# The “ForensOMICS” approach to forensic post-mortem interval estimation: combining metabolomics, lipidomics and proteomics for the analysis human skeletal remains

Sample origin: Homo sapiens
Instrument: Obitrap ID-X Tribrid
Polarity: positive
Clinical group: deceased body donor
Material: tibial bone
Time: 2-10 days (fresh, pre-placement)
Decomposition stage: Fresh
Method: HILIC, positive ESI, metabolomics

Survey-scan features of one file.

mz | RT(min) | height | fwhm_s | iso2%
277.1042 | 8.18 | 8.3e4 | 7 | -
190.9115 | 8.18 | 8.0e4 | 8 | -
581.8927 | 8.18 | 7.3e4 | 6 | -
258.8988 | 8.18 | 6.8e4 | 4 | -
510.7824 | 8.18 | 6.4e4 | 7 | -
780.5126 | 8.18 | 5.9e4 | 5 | -
636.8852 | 8.18 | 5.6e4 | 7 | -
281.0083 | 8.18 | 5.6e4 | 3 | -
537.6756 | 8.18 | 5.6e4 | 5 | -
514.7404 | 8.18 | 5.6e4 | 4 | -
559.8800 | 8.18 | 5.4e4 | 3 | -
626.4210 | 8.18 | 5.2e4 | 3 | -
426.8216 | 8.18 | 4.9e4 | 8 | -
969.6472 | 8.18 | 4.7e4 | 5 | -
570.3440 | 8.18 | 4.5e4 | 5 | -
614.8717 | 8.18 | 4.4e4 | 7 | -
498.2388 | 8.18 | 4.4e4 | 8 | -
703.4257 | 8.18 | 3.9e4 | 5 | -
824.0372 | 8.18 | 3.9e4 | 8 | -
503.3337 | 8.18 | 3.6e4 | 7 | -
765.9946 | 8.18 | 3.3e4 | 8 | -
774.9011 | 8.18 | 3.1e4 | 7 | -
675.8829 | 8.18 | 3.1e4 | 5 | -
188.0702 | 8.19 | 2.2e5 | 6 | -
242.1494 | 8.19 | 1.7e5 | 4 | -
205.0967 | 8.19 | 1.4e5 | 4 | -
410.1866 | 8.19 | 4.3e4 | 8 | -
371.2281 | 8.19 | 3.7e4 | 3 | -
655.9291 | 8.19 | 3.3e4 | 9 | -
342.8603 | 8.19 | 3.3e4 | 6 | -
172.1441 | 8.23 | 4.1e4 | 4 | -
118.0859 | 8.25 | 3.0e5 | 16 | -
726.0212 | 8.25 | 1.9e5 | 10 | -
557.4122 | 8.25 | 1.2e5 | 13 | -
186.1120 | 8.25 | 1.1e5 | 4 | -
667.9796 | 8.25 | 1.0e5 | 22 | -
665.4184 | 8.25 | 7.7e4 | 7 | -
491.3734 | 8.25 | 7.0e4 | 4 | -
687.4311 | 8.25 | 6.9e4 | 12 | -
550.4181 | 8.25 | 5.5e4 | 3 | -
410.2032 | 8.25 | 5.1e4 | 5 | -
660.9845 | 8.25 | 5.1e4 | 3 | -
414.1981 | 8.25 | 4.9e4 | 3 | -
538.0100 | 8.25 | 4.7e4 | 9 | -
697.4397 | 8.25 | 4.3e4 | 4 | -
599.8809 | 8.25 | 4.2e4 | 3 | -
511.3266 | 8.25 | 4.1e4 | 3 | -
552.6854 | 8.25 | 4.1e4 | 3 | -
607.0938 | 8.25 | 4.1e4 | 10 | -
489.3138 | 8.25 | 3.3e4 | 3 | -
378.3577 | 8.25 | 3.2e4 | 5 | -
568.7348 | 8.25 | 3.2e4 | 5 | -
615.9557 | 8.26 | 1.9e5 | 24 | -
637.9687 | 8.26 | 1.8e5 | 10 | -
203.1386 | 8.26 | 1.5e5 | 4 | -
623.9531 | 8.26 | 1.1e5 | 6 | -
689.9924 | 8.26 | 1.1e5 | 7 | -
712.0057 | 8.26 | 9.3e4 | 8 | -
579.9270 | 8.26 | 7.8e4 | 10 | -
481.2400 | 8.26 | 7.5e4 | 5 | -
770.5485 | 8.26 | 7.1e4 | 9 | -
756.0313 | 8.26 | 6.3e4 | 11 | -
748.5353 | 8.26 | 6.2e4 | 9 | -
753.4702 | 8.26 | 4.9e4 | 15 | -
548.3923 | 8.26 | 4.9e4 | 4 | -
800.0571 | 8.26 | 4.7e4 | 3 | -
242.9248 | 8.26 | 4.7e4 | 7 | -
775.4832 | 8.26 | 4.5e4 | 4 | -
478.9742 | 8.26 | 4.2e4 | 5 | -
508.3249 | 8.27 | 5.9e4 | 9 | -
523.0002 | 8.27 | 5.5e4 | 6 | -
621.8936 | 8.27 | 4.7e4 | 9 | -
625.7268 | 8.27 | 4.0e4 | 5 | -
695.5091 | 8.27 | 3.6e4 | 4 | -
410.2511 | 8.27 | 3.5e4 | 2 | -
607.4571 | 8.27 | 3.4e4 | 3 | -
567.6945 | 8.27 | 3.1e4 | 6 | -
563.4301 | 8.27 | 3.1e4 | 3 | -
313.1978 | 8.29 | 4.3e4 | 5 | -
186.1232 | 8.30 | 1.4e5 | 4 | -
117.1383 | 8.30 | 1.0e5 | 15 | -
494.8111 | 8.31 | 2.9e5 | 3 | -
184.9851 | 8.31 | 2.1e5 | 5 | -
139.9875 | 8.31 | 1.8e5 | 3 | -
471.7951 | 8.31 | 1.7e5 | 3 | -
306.8915 | 8.31 | 1.2e5 | 5 | -
186.9805 | 8.31 | 9.0e4 | 5 | -
161.9692 | 8.31 | 8.2e4 | 3 | -
140.9953 | 8.31 | 7.6e4 | 5 | -
143.9586 | 8.31 | 7.4e4 | 5 | -
141.9830 | 8.31 | 7.1e4 | 5 | -
492.8156 | 8.31 | 6.3e4 | 3 | -
114.0910 | 8.31 | 5.4e4 | 5 | -
308.8870 | 8.31 | 5.3e4 | 5 | -
142.9908 | 8.31 | 3.4e4 | 6 | -
145.9540 | 8.31 | 3.2e4 | 5 | -
470.8112 | 8.32 | 1.2e5 | 3 | -
286.1755 | 8.32 | 9.2e4 | 4 | -
131.1175 | 8.32 | 6.4e4 | 5 | -
303.8831 | 8.33 | 1.5e5 | 5 | -
